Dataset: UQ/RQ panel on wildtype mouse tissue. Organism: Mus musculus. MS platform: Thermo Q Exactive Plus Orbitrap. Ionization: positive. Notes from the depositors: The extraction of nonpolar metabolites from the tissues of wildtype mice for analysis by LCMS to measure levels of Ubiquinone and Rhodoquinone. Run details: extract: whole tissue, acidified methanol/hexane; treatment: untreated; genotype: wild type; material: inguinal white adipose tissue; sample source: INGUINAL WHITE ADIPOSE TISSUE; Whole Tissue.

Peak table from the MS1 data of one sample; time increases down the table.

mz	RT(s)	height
659.5	556	1.5e4
900.8	556	1.3e4
846.8	556	8.8e3
943.7	557	3.0e4
857.7	557	2.8e4
668.6	557	2.4e4
638.6	557	1.4e4
773.6	557	2.8e4
844.7	557	1.2e4
601.5	557	2.2e4
880.8	557	2.0e4
873.7	557	1.1e4
852.7	557	1.1e4
854.7	557	1.0e4
665.5	557	3.4e4
696.7	557	2.2e4
878.7	557	1.6e4
771.6	557	1.5e4
943.7	557	3.5e4
780.6	557	1.2e4
661.5	557	1.2e4
958.7	557	1.1e4
888.7	557	2.1e4
773.6	558	2.6e4
655.5	558	2.4e4
829.6	558	2.1e4
796.6	558	1.5e4
689.5	558	1.2e4
757.6	558	2.2e4
638.6	558	1.5e4
698.8	558	9.0e3
687.5	558	8.8e3
743.5	558	1.6e4
657.5	558	2.5e4
613.6	558	2.1e4
877.7	558	2.6e4
658.5	558	2.5e4
843.7	558	2.1e4
601.5	558	2.0e4
900.7	558	1.8e4
771.6	558	1.7e4
874.8	558	1.6e4
610.6	559	2.4e4
628.5	559	2.4e4
879.7	559	2.3e4
699.5	559	1.3e4
873.8	559	1.1e4
604.6	559	1.6e4
843.7	559	1.6e4
771.6	559	1.5e4
656.5	559	1.2e4
972.7	559	1.1e4
651.5	559	1.3e4
714.5	559	9.2e3
698.8	560	1.0e4
900.8	560	1.0e4
857.7	560	3.6e4
757.6	560	2.4e4
641.4	560	2.3e4
628.5	560	2.0e4
817.6	560	1.8e4
849.6	560	1.7e4
659.5	560	1.5e4
829.6	560	1.5e4
770.6	560	1.4e4
689.5	560	1.4e4
977.7	560	9.8e3
848.7	560	9.6e3
714.7	560	9.4e3
675.5	560	2.1e4
601.5	560	1.7e4
667.4	560	1.6e4
729.5	560	1.5e4
878.7	560	1.4e4
874.8	560	1.4e4
657.5	560	2.2e4
629.5	560	2.7e4
843.7	560	2.1e4
975.7	560	9.8e3
684.4	560	9.4e3
857.7	561	3.7e4
668.6	561	2.6e4
795.6	561	2.1e4
601.5	561	2.1e4
638.6	561	1.9e4
659.5	561	1.7e4
702.5	561	1.5e4
772.6	561	1.3e4
646.8	561	1.2e4
854.7	561	1.1e4
700.5	561	9.8e3
834.6	561	9.7e3
662.7	561	8.8e3
641.5	561	1.5e4
743.5	561	1.4e4
730.6	561	1.3e4
699.5	561	1.0e4
789.9	561	9.8e3
611.6	561	1.1e4
878.7	561	1.8e4
858.7	561	2.8e4
873.7	561	1.4e4
739.5	561	9.2e3
661.5	561	1.4e4
703.5	561	1.2e4
657.5	561	2.2e4
843.7	562	2.4e4
611.6	562	1.3e4
656.5	562	1.3e4
617.5	562	1.2e4
601.5	562	2.2e4
700.5	562	9.1e3
743.5	562	1.6e4
824.6	562	1.2e4
610.6	562	2.5e4
829.6	562	1.9e4
605.5	562	9.4e3
656.5	562	1.1e4
697.6	562	1.0e4
987.7	562	8.9e3
877.7	562	2.6e4
771.6	563	2.0e4
773.6	563	2.6e4
743.5	563	1.4e4
852.6	563	1.1e4
975.7	563	9.5e3
840.7	563	2.8e4
878.7	563	1.5e4
852.7	563	1.1e4
808.6	563	1.0e4
703.5	563	9.5e3
943.7	563	3.3e4
641.3	563	2.3e4
610.6	563	2.3e4
657.5	563	2.3e4
628.5	563	2.2e4
888.7	563	2.2e4
766.5	563	2.0e4
696.7	563	1.9e4
769.6	563	1.9e4
829.6	563	1.9e4
803.6	563	1.8e4
817.6	563	1.7e4
631.6	563	9.9e3
850.7	563	9.9e3
601.5	563	2.3e4
843.7	563	2.2e4
672.5	563	1.8e4
638.6	563	1.6e4
689.5	563	1.3e4
699.5	563	1.3e4
972.7	563	1.1e4
684.4	563	9.5e3
676.5	563	8.7e3
857.7	563	3.4e4
806.6	563	9.8e3
659.5	564	1.6e4
874.8	564	1.8e4
656.5	564	1.2e4
843.7	564	2.4e4
771.6	564	1.8e4
878.7	564	1.6e4
862.8	564	1.1e4
620.4	564	4.7e4
638.6	564	1.5e4
743.5	564	1.5e4
754.5	564	9.0e3
737.5	564	2.6e4
668.6	564	2.7e4
843.7	565	1.8e4
873.7	565	1.2e4
682.5	565	9.6e3
665.5	565	3.1e4
644.5	565	2.5e4
686.5	565	1.5e4
851.7	565	1.3e4
854.7	565	1.2e4
817.6	565	1.1e4
857.7	565	4.0e4
877.7	565	2.7e4
958.7	565	1.1e4
700.5	565	9.0e3
656.5	565	1.1e4
646.7	565	9.3e3
628.5	565	2.3e4
613.6	565	2.0e4
817.6	565	1.3e4
773.6	566	2.6e4
743.5	566	1.4e4
661.5	566	1.2e4
611.6	566	1.1e4
876.7	566	9.3e3
657.5	566	2.8e4
698.7	566	8.7e3
629.5	566	3.1e4
858.7	566	2.9e4
815.6	566	2.1e4
771.6	566	1.6e4
829.6	566	1.6e4
727.6	566	1.1e4
